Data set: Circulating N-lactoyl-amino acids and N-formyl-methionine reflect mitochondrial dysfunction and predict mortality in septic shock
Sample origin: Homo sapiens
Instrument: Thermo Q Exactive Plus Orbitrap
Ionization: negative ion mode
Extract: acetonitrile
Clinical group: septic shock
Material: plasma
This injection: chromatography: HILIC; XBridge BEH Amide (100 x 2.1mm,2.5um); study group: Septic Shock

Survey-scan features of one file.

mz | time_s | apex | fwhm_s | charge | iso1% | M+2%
265.066 | 113 | 1.8e5 | 14 | - | - | -
171.103 | 113 | 1.8e5 | 14 | - | - | -
85.030 | 113 | 1.6e5 | 22 | - | - | -
353.203 | 113 | 1.6e5 | 5 | - | - | -
570.201 | 113 | 1.1e5 | 9 | - | - | -
341.034 | 113 | 1.1e5 | 12 | - | - | -
212.080 | 113 | 7.1e4 | 17 | - | - | -
76.970 | 113 | 5.9e4 | 16 | - | - | -
156.024 | 114 | 5.2e5 | 9 | - | - | -
168.981 | 114 | 4.5e5 | 12 | - | - | -
75.009 | 114 | 2.2e5 | 27 | - | - | -
194.028 | 114 | 2.0e5 | 14 | - | - | -
163.034 | 114 | 1.4e5 | 14 | - | - | -
133.992 | 114 | 1.3e5 | 10 | - | - | -
251.967 | 114 | 9.8e4 | 14 | - | - | -
85.005 | 115 | 7.0e5 | 17 | - | - | -
211.030 | 115 | 4.4e5 | 10 | - | - | -
127.076 | 115 | 1.9e5 | 20 | - | - | -
206.043 | 115 | 1.9e5 | 14 | - | - | -
99.009 | 115 | 1.9e5 | 12 | - | - | -
177.122 | 115 | 1.7e5 | 8 | - | - | -
353.035 | 115 | 1.4e5 | 12 | - | - | -
141.056 | 115 | 1.3e5 | 19 | - | - | -
353.261 | 115 | 1.1e5 | 8 | - | - | -
248.050 | 115 | 1.1e5 | 14 | - | - | -
116.072 | 115 | 1.0e5 | 7 | - | - | -
184.019 | 115 | 6.8e4 | 9 | - | - | -
283.076 | 116 | 1.2e6 | 14 | 1 | 13 | 5
389.137 | 116 | 8.6e5 | 36 | 1 | 22 | -
353.383 | 116 | 5.0e5 | 7 | - | - | -
509.170 | 116 | 3.8e5 | 12 | 1 | 30 | -
352.934 | 116 | 2.8e5 | 7 | - | - | -
577.159 | 116 | 2.4e5 | 8 | - | - | -
153.473 | 116 | 2.1e5 | 19 | - | - | -
213.045 | 116 | 1.8e5 | 9 | - | - | -
156.001 | 116 | 8.4e4 | 15 | - | - | -
375.144 | 116 | 8.2e4 | 12 | - | - | -
146.082 | 116 | 8.1e4 | 7 | - | - | -
176.093 | 116 | 7.6e4 | 8 | - | - | -
205.142 | 116 | 7.4e4 | 12 | - | - | -
208.065 | 116 | 6.5e4 | 14 | - | - | -
239.050 | 116 | 6.3e4 | 27 | - | - | -
457.171 | 116 | 5.5e4 | 6 | - | - | -
224.039 | 116 | 5.2e4 | 13 | - | - | -
78.706 | 118 | 7.7e5 | 8 | - | - | -
221.039 | 118 | 6.1e5 | 16 | 1 | 13 | -
729.311 | 118 | 4.4e5 | 27 | 1 | 40 | 16
437.143 | 118 | 2.1e5 | 12 | - | - | -
219.023 | 118 | 1.9e5 | 15 | - | - | -
469.207 | 118 | 1.7e5 | 12 | - | - | -
197.118 | 118 | 6.7e4 | 17 | - | - | -
209.014 | 118 | 6.4e4 | 29 | - | - | -
275.024 | 118 | 5.8e4 | 7 | - | - | -
87.009 | 119 | 1.2e6 | 9 | - | - | -
188.072 | 119 | 5.2e5 | 17 | 1 | 13 | -
161.045 | 119 | 2.4e5 | 16 | - | - | -
221.067 | 119 | 1.9e5 | 12 | - | - | -
96.960 | 119 | 1.3e5 | 12 | - | - | -
298.075 | 119 | 1.1e5 | 13 | - | - | -
185.068 | 119 | 9.8e4 | 10 | - | - | -
510.253 | 119 | 8.5e4 | 12 | - | - | -
253.965 | 119 | 8.0e4 | 13 | - | - | -
294.146 | 119 | 6.4e4 | 17 | - | - | -
273.055 | 119 | 6.2e4 | 5 | - | - | -
269.032 | 119 | 5.3e4 | 9 | - | - | -
108.022 | 120 | 1.1e6 | 8 | - | - | -
453.087 | 120 | 5.1e5 | 14 | - | - | -
391.286 | 120 | 2.4e5 | 23 | - | - | -
176.072 | 120 | 1.1e5 | 17 | - | - | -
225.051 | 120 | 9.3e4 | 10 | - | - | -
72.993 | 120 | 7.9e4 | 7 | - | - | -
136.991 | 120 | 7.2e4 | 7 | - | - | -
253.072 | 121 | 3.9e5 | 16 | 1 | 15 | -
179.035 | 121 | 3.9e5 | 15 | - | - | -
622.196 | 121 | 2.0e5 | 16 | 1 | 38 | -
78.818 | 121 | 1.7e5 | 16 | - | - | -
116.080 | 121 | 1.2e5 | 15 | - | - | -
876.523 | 121 | 1.2e5 | 22 | - | - | -
429.235 | 121 | 1.2e5 | 14 | - | - | -
342.073 | 121 | 1.0e5 | 16 | - | - | -
186.056 | 121 | 8.3e4 | 14 | - | - | -
102.020 | 121 | 8.0e4 | 13 | - | - | -
198.041 | 122 | 4.8e5 | 12 | - | - | -
353.389 | 122 | 2.4e5 | 8 | - | - | -
87.007 | 122 | 1.6e5 | 6 | - | - | -
227.129 | 122 | 1.4e5 | 17 | - | - | -
353.068 | 122 | 1.4e5 | 10 | - | - | -
103.004 | 122 | 1.1e5 | 17 | - | - | -
152.043 | 122 | 7.0e4 | 6 | - | - | -
89.025 | 123 | 4.5e5 | 19 | - | - | -
117.019 | 123 | 2.7e5 | 15 | - | - | -
353.119 | 123 | 2.4e5 | 13 | - | - | -
311.059 | 123 | 1.7e5 | 21 | - | - | -
85.030 | 123 | 1.7e5 | 9 | - | - | -
355.050 | 123 | 1.4e5 | 20 | - | - | -
231.135 | 123 | 9.5e4 | 10 | - | - | -
167.071 | 123 | 9.4e4 | 17 | - | - | -
519.223 | 123 | 9.2e4 | 13 | - | - | -
270.044 | 123 | 8.7e4 | 27 | - | - | -
163.051 | 123 | 7.7e4 | 9 | - | - | -
745.285 | 123 | 7.2e4 | 14 | - | - | -
353.132 | 125 | 9.4e5 | 28 | 1 | 17 | -
78.706 | 125 | 8.6e5 | 7 | - | - | -
439.064 | 125 | 5.4e5 | 20 | 1 | 31 | -
169.850 | 125 | 4.7e5 | 9 | - | - | -
715.315 | 125 | 4.1e5 | 27 | 1 | 43 | -
285.044 | 125 | 3.1e5 | 22 | - | - | -
707.265 | 125 | 2.8e5 | 21 | - | - | -
711.341 | 125 | 1.9e5 | 26 | - | - | -
125.036 | 125 | 1.8e5 | 15 | - | - | -
78.917 | 125 | 1.8e5 | 9 | - | - | -
707.248 | 125 | 1.2e5 | 13 | - | - | -
242.176 | 125 | 1.2e5 | 19 | - | - | -
714.319 | 125 | 1.1e5 | 23 | - | - | -
365.055 | 125 | 1.1e5 | 7 | - | - | -
626.348 | 125 | 1.0e5 | 13 | - | - | -
465.181 | 125 | 1.0e5 | 21 | - | - | -
147.045 | 125 | 1.0e5 | 17 | - | - | -
226.761 | 125 | 9.4e4 | 7 | - | - | -
886.553 | 125 | 6.6e4 | 8 | - | - | -
602.347 | 126 | 5.9e5 | 27 | - | - | -
565.230 | 126 | 5.0e5 | 17 | 1 | 28 | -
341.071 | 126 | 4.9e5 | 19 | - | - | -
115.003 | 126 | 4.8e5 | 14 | - | - | -
151.040 | 126 | 4.7e5 | 20 | - | - | -
224.763 | 126 | 4.1e5 | 9 | - | - | -
222.765 | 126 | 4.0e5 | 14 | - | - | -
114.936 | 126 | 3.0e5 | 27 | - | - | -
214.018 | 126 | 2.6e5 | 15 | - | - | -
95.025 | 126 | 1.8e5 | 120 | - | - | -
171.848 | 126 | 1.7e5 | 15 | - | - | -
424.244 | 126 | 1.3e5 | 19 | - | - | -
109.025 | 126 | 1.2e5 | 15 | - | - | -
457.067 | 126 | 1.1e5 | 6 | - | - | -
896.493 | 126 | 1.0e5 | 19 | - | - | -
156.012 | 126 | 9.5e4 | 29 | - | - | -
160.106 | 126 | 8.6e4 | 15 | - | - | -
220.098 | 126 | 7.5e4 | 19 | - | - | -
87.009 | 127 | 8.9e5 | 8 | - | - | -
353.125 | 127 | 4.2e5 | 30 | - | - | -
353.203 | 127 | 2.5e5 | 22 | - | - | -
220.767 | 127 | 1.8e5 | 15 | - | - | -
353.081 | 127 | 1.7e5 | 9 | - | - | -
189.982 | 127 | 1.3e5 | 14 | - | - | -
427.059 | 127 | 1.1e5 | 21 | - | - | -
345.155 | 127 | 1.1e5 | 34 | - | - | -
169.051 | 127 | 1.0e5 | 19 | - | - | -
257.078 | 127 | 8.4e4 | 7 | - | - | -
139.040 | 127 | 7.9e4 | 28 | - | - | -
114.056 | 127 | 7.7e4 | 17 | - | - | -
136.040 | 127 | 7.5e4 | 14 | - | - | -
229.039 | 127 | 7.4e4 | 13 | - | - | -
199.044 | 127 | 6.7e4 | 12 | - | - | -
171.114 | 127 | 6.6e4 | 12 | - | - | -
142.917 | 127 | 6.5e4 | 8 | - | - | -
108.773 | 127 | 5.8e4 | 6 | - | - | -
212.065 | 128 | 6.1e5 | 20 | 1 | 10 | -
178.844 | 128 | 6.0e5 | 12 | - | - | -
180.842 | 128 | 5.3e5 | 12 | - | - | -
352.945 | 128 | 4.4e5 | 14 | - | - | -
317.099 | 128 | 1.5e5 | 10 | - | - | -
198.113 | 128 | 1.2e5 | 27 | - | - | -
80.918 | 128 | 1.1e5 | 5 | - | - | -
163.112 | 128 | 1.0e5 | 7 | - | - | -
181.842 | 128 | 9.5e4 | 12 | - | - | -
329.071 | 128 | 7.4e4 | 30 | - | - | -
425.049 | 129 | 4.0e5 | 17 | - | - | -
353.378 | 129 | 3.9e5 | 12 | - | - | -
565.362 | 129 | 1.5e5 | 20 | - | - | -
237.034 | 129 | 1.4e5 | 12 | - | - | -
457.171 | 129 | 1.1e5 | 23 | - | - | -
88.293 | 129 | 6.7e4 | 9 | - | - | -
106.041 | 129 | 6.5e4 | 45 | - | - | -
72.993 | 130 | 7.2e5 | 9 | - | - | -
582.378 | 130 | 7.0e5 | 26 | - | - | -
352.938 | 130 | 6.7e5 | 13 | - | - | -
167.852 | 130 | 3.7e5 | 17 | - | - | -
872.494 | 130 | 2.2e5 | 22 | - | - | -
874.509 | 130 | 2.0e5 | 20 | 1 | 67 | -
777.237 | 130 | 1.9e5 | 16 | - | - | -
93.035 | 130 | 1.8e5 | 39 | - | - | -
85.029 | 130 | 1.7e5 | 6 | - | - | -
572.214 | 130 | 1.6e5 | 16 | - | - | -
408.086 | 130 | 1.6e5 | 17 | - | - | -
388.982 | 130 | 1.3e5 | 8 | - | - | -
147.066 | 130 | 1.1e5 | 16 | - | - | -
705.314 | 130 | 1.1e5 | 23 | - | - | -
140.919 | 130 | 1.0e5 | 10 | - | - | -
277.003 | 130 | 9.8e4 | 17 | - | - | -
105.038 | 130 | 9.2e4 | 22 | - | - | -
117.056 | 130 | 8.0e4 | 15 | - | - | -
449.082 | 132 | 1.2e6 | 8 | 1 | 20 | 83
121.029 | 132 | 1.2e6 | 16 | 1 | 11 | -
356.169 | 132 | 1.1e6 | 29 | - | - | -
107.050 | 132 | 9.1e5 | 5 | - | - | -
100.004 | 132 | 6.3e5 | 14 | - | - | -
455.074 | 132 | 3.6e5 | 19 | - | - | -
117.019 | 132 | 3.5e5 | 12 | - | - | -
71.014 | 132 | 3.0e5 | 33 | - | - | -
183.103 | 132 | 2.6e5 | 43 | - | - | -
343.086 | 132 | 2.3e5 | 20 | - | - | -
439.181 | 132 | 1.6e5 | 32 | - | - | -
371.120 | 132 | 1.2e5 | 9 | - | - | -
197.057 | 132 | 1.1e5 | 10 | - | - | -
179.844 | 132 | 7.6e4 | 8 | - | - | -
73.030 | 133 | 6.6e5 | 22 | - | - | -
211.047 | 133 | 6.4e5 | 13 | - | - | -
119.035 | 133 | 3.5e5 | 7 | - | - | -
423.239 | 133 | 3.4e5 | 31 | - | - | -
113.061 | 133 | 1.5e5 | 7 | - | - | -
451.138 | 133 | 1.3e5 | 30 | - | - | -
200.129 | 133 | 1.1e5 | 20 | - | - | -
242.985 | 133 | 9.1e4 | 22 | - | - | -
354.089 | 133 | 7.3e4 | 10 | - | - | -
287.060 | 133 | 7.3e4 | 19 | - | - | -
90.010 | 133 | 7.3e4 | 37 | - | - | -
225.113 | 133 | 7.2e4 | 10 | - | - | -
201.113 | 133 | 7.1e4 | 26 | - | - | -
311.222 | 133 | 5.1e4 | 10 | - | - | -
254.623 | 134 | 1.2e6 | 29 | 2 | 35 | -
78.706 | 134 | 8.3e5 | 8 | - | - | -
848.493 | 134 | 4.8e5 | 22 | 1 | 55 | 18
505.220 | 134 | 3.7e5 | 10 | 1 | 31 | -
130.066 | 134 | 2.9e5 | 3 | - | - | -
583.382 | 134 | 2.6e5 | 23 | - | - | -
603.350 | 134 | 2.0e5 | 26 | - | - | -
873.497 | 134 | 1.5e5 | 24 | - | - | -
194.057 | 134 | 1.5e5 | 13 | - | - | -
807.248 | 134 | 1.4e5 | 13 | - | - | -
390.979 | 134 | 1.3e5 | 6 | - | - | -
167.083 | 134 | 1.2e5 | 15 | - | - | -
80.483 | 134 | 1.1e5 | 12 | - | - | -
176.002 | 134 | 1.1e5 | 8 | - | - | -
265.075 | 134 | 9.1e4 | 36 | - | - | -
778.240 | 134 | 8.0e4 | 12 | - | - | -
132.067 | 134 | 5.7e4 | 7 | - | - | -
297.183 | 134 | 5.3e4 | 8 | - | - | -
85.005 | 135 | 7.7e5 | 19 | - | - | -
353.383 | 135 | 7.5e5 | 16 | 1 | 19 | -
537.331 | 135 | 7.5e5 | 24 | 1 | 28 | -
426.055 | 135 | 5.6e5 | 22 | - | - | -
435.163 | 135 | 5.2e5 | 31 | 1 | 26 | -
563.347 | 135 | 3.9e5 | 20 | 1 | 28 | -
80.372 | 135 | 3.0e5 | 8 | - | - | -
561.331 | 135 | 2.8e5 | 20 | - | - | -
91.056 | 135 | 1.9e5 | 16 | - | - | -
194.997 | 135 | 1.3e5 | 13 | - | - | -
373.097 | 135 | 1.1e5 | 22 | - | - | -
176.834 | 135 | 1.0e5 | 26 | - | - | -
255.621 | 135 | 1.0e5 | 10 | - | - | -
194.049 | 135 | 9.6e4 | 9 | - | - | -
510.253 | 135 | 8.3e4 | 9 | - | - | -
246.992 | 135 | 7.4e4 | 10 | - | - | -
353.947 | 135 | 7.2e4 | 14 | - | - | -
663.223 | 136 | 9.6e5 | 15 | 1 | 40 | 12
88.292 | 136 | 8.1e5 | 29 | - | - | -
113.024 | 136 | 5.2e5 | 24 | - | - | -
581.365 | 136 | 4.4e5 | 26 | - | - | -
78.594 | 136 | 4.0e5 | 30 | - | - | -
179.997 | 136 | 3.2e5 | 12 | - | - | -
480.310 | 136 | 3.1e5 | 21 | - | - | -
111.020 | 136 | 2.9e5 | 8 | - | - | -
707.379 | 136 | 2.8e5 | 7 | - | - | -
93.010 | 136 | 1.7e5 | 219 | - | - | -
140.986 | 136 | 1.3e5 | 15 | - | - | -
88.543 | 136 | 1.2e5 | 28 | - | - | -
88.417 | 136 | 1.1e5 | 27 | - | - | -
121.259 | 136 | 7.9e4 | 23 | - | - | -
115.015 | 136 | 7.6e4 | 8 | - | - | -
73.694 | 136 | 6.5e4 | 9 | - | - | -
151.054 | 136 | 6.1e4 | 6 | - | - | -
124.040 | 136 | 5.7e4 | 17 | - | - | -
548.214 | 137 | 6.9e5 | 15 | 1 | 24 | -
218.046 | 137 | 6.8e5 | 20 | 1 | 10 | -
438.177 | 137 | 5.6e5 | 34 | - | - | -
449.254 | 137 | 1.8e5 | 22 | - | - | -
467.156 | 137 | 1.3e5 | 35 | - | - | -
485.240 | 137 | 1.2e5 | 10 | - | - | -
71.012 | 137 | 1.2e5 | 29 | - | - | -
525.281 | 137 | 1.1e5 | 27 | - | - | -
352.149 | 137 | 1.1e5 | 23 | - | - | -
223.134 | 137 | 7.7e4 | 15 | - | - | -
180.008 | 137 | 7.5e4 | 9 | - | - | -
132.929 | 137 | 7.3e4 | 12 | - | - | -
164.017 | 137 | 5.5e4 | 16 | - | - | -
181.051 | 138 | 7.1e5 | 20 | 1 | 13 | -
73.030 | 138 | 5.8e5 | 5 | - | - | -
352.935 | 138 | 4.0e5 | 7 | - | - | -
556.352 | 138 | 2.7e5 | 24 | - | - | -
353.235 | 138 | 2.5e5 | 10 | - | - | -
164.989 | 138 | 2.4e5 | 15 | - | - | -
113.036 | 138 | 2.2e5 | 9 | - | - | -
357.172 | 138 | 1.5e5 | 26 | - | - | -
78.705 | 138 | 1.3e5 | 14 | - | - | -
282.117 | 138 | 1.1e5 | 26 | - | - | -
731.311 | 138 | 1.1e5 | 12 | - | - | -
818.590 | 138 | 7.1e4 | 13 | - | - | -
261.008 | 140 | 2.7e5 | 23 | - | - | -
72.993 | 140 | 2.6e5 | 8 | - | - | -
100.004 | 140 | 1.8e5 | 11 | - | - | -
143.046 | 140 | 1.1e5 | 12 | - | - | -
209.103 | 140 | 1.0e5 | 12 | - | - | -
255.088 | 140 | 1.0e5 | 31 | - | - | -
227.050 | 140 | 7.6e4 | 14 | - | - | -
137.024 | 140 | 7.0e4 | 17 | - | - | -
173.118 | 140 | 5.7e4 | 12 | - | - | -
483.188 | 141 | 2.3e5 | 12 | - | - | -
135.045 | 141 | 2.1e5 | 21 | - | - | -
175.113 | 141 | 1.4e5 | 21 | - | - | -
106.044 | 141 | 9.6e4 | 15 | - | - | -
265.075 | 141 | 7.0e4 | 5 | - | - | -
224.060 | 141 | 5.5e4 | 8 | - | - | -
107.050 | 142 | 1.2e6 | 13 | - | - | -
555.350 | 142 | 1.1e6 | 26 | - | - | -
223.061 | 142 | 8.5e5 | 8 | 1 | 16 | -
127.040 | 142 | 7.2e5 | 7 | - | - | -
551.236 | 142 | 6.8e5 | 7 | 1 | 23 | -
80.372 | 142 | 3.9e5 | 9 | - | - | -
351.145 | 142 | 3.6e5 | 27 | - | - | -
239.079 | 142 | 2.6e5 | 12 | - | - | -
163.113 | 142 | 2.5e5 | 25 | - | - | -
80.484 | 142 | 1.4e5 | 12 | - | - | -
139.051 | 142 | 1.1e5 | 12 | - | - | -
673.309 | 142 | 1.0e5 | 12 | - | - | -
90.258 | 142 | 9.9e4 | 15 | - | - | -
125.900 | 142 | 8.6e4 | 10 | - | - | -
125.047 | 142 | 6.3e4 | 6 | - | - | -
130.066 | 143 | 8.3e5 | 15 | - | - | -
115.040 | 143 | 7.3e5 | 5 | - | - | -
500.278 | 143 | 4.7e5 | 24 | 1 | 30 | -
199.109 | 143 | 3.5e5 | 12 | 1 | 15 | -
524.278 | 143 | 3.1e5 | 22 | - | - | -
864.488 | 143 | 2.7e5 | 12 | 1 | 69 | -
721.308 | 143 | 2.5e5 | 10 | 1 | 57 | -
552.331 | 143 | 1.8e5 | 16 | 1 | 41 | -
745.306 | 143 | 1.6e5 | 16 | 1 | 53 | 37
259.130 | 143 | 1.6e5 | 9 | - | - | -
540.331 | 143 | 1.1e5 | 19 | - | - | -
248.111 | 143 | 9.7e4 | 20 | - | - | -
481.313 | 143 | 8.8e4 | 22 | - | - | -
888.488 | 143 | 8.2e4 | 9 | - | - | -
233.067 | 143 | 8.2e4 | 10 | - | - | -
160.040 | 143 | 6.1e4 | 11 | - | - | -
265.065 | 144 | 5.0e5 | 17 | 1 | 15 | -
85.030 | 144 | 4.8e5 | 19 | - | - | -
478.294 | 144 | 3.9e5 | 21 | 1 | 31 | -
171.139 | 144 | 1.8e5 | 31 | - | - | -
181.054 | 144 | 1.5e5 | 9 | - | - | -
499.182 | 144 | 1.0e5 | 7 | - | - | -
679.218 | 145 | 5.1e5 | 9 | 1 | 33 | -
110.036 | 145 | 1.7e5 | 12 | - | - | -
241.075 | 145 | 1.3e5 | 8 | - | - | -
181.020 | 145 | 1.3e5 | 6 | - | - | -
477.282 | 145 | 1.3e5 | 22 | - | - | -
526.315 | 145 | 8.8e4 | 18 | - | - | -
265.075 | 145 | 7.4e4 | 8 | - | - | -
622.197 | 145 | 7.1e4 | 12 | - | - | -
198.065 | 145 | 5.3e4 | 6 | - | - | -
823.244 | 145 | 5.2e4 | 7 | - | - | -
127.040 | 147 | 9.9e5 | 12 | - | - | -
681.234 | 147 | 1.9e5 | 12 | - | - | -
279.109 | 147 | 9.8e4 | 13 | - | - | -
507.130 | 147 | 8.1e4 | 6 | - | - | -
82.261 | 147 | 7.1e4 | 7 | - | - | -
168.041 | 147 | 6.8e4 | 8 | - | - | -
131.076 | 147 | 5.8e4 | 7 | - | - | -
83.025 | 148 | 7.8e5 | 18 | - | - | -
249.063 | 148 | 1.8e5 | 14 | - | - | -
85.066 | 148 | 1.6e5 | 19 | - | - | -
183.077 | 148 | 7.9e4 | 7 | - | - | -
158.939 | 148 | 7.2e4 | 17 | - | - | -
239.060 | 148 | 6.0e4 | 6 | - | - | -
103.957 | 148 | 5.2e4 | 11 | - | - | -
567.231 | 149 | 1.2e6 | 20 | 1 | 29 | -
432.151 | 149 | 6.5e5 | 8 | - | - | -
476.278 | 149 | 4.2e5 | 20 | - | - | -
198.992 | 149 | 3.5e5 | 14 | - | - | -
134.895 | 150 | 2.4e5 | 28 | - | - | -
72.993 | 150 | 2.1e5 | 6 | - | - | -
96.970 | 150 | 2.0e5 | 7 | - | - | -
564.209 | 150 | 2.0e5 | 12 | - | - | -
165.019 | 150 | 1.0e5 | 21 | - | - | -
128.043 | 150 | 7.2e4 | 13 | - | - | -
113.024 | 151 | 1.2e6 | 21 | - | - | -
75.009 | 151 | 5.9e5 | 5 | - | - | -
150.056 | 151 | 4.2e5 | 19 | - | - | -
452.279 | 151 | 3.1e5 | 20 | 1 | 27 | -
84.009 | 151 | 2.9e5 | 12 | - | - | -
280.130 | 151 | 2.4e5 | 18 | - | - | -
213.071 | 151 | 1.7e5 | 8 | - | - | -
449.113 | 151 | 1.7e5 | 25 | - | - | -
286.987 | 151 | 1.4e5 | 20 | - | - | -
241.003 | 151 | 1.4e5 | 18 | - | - | -
145.014 | 151 | 1.4e5 | 9 | - | - | -
339.018 | 151 | 1.1e5 | 12 | - | - | -
227.067 | 151 | 9.6e4 | 8 | - | - | -
136.017 | 151 | 9.3e4 | 5 | - | - | -
328.996 | 151 | 8.4e4 | 12 | - | - | -
136.892 | 151 | 6.9e4 | 15 | - | - | -
255.631 | 153 | 1.1e6 | 22 | 2 | 27 | -
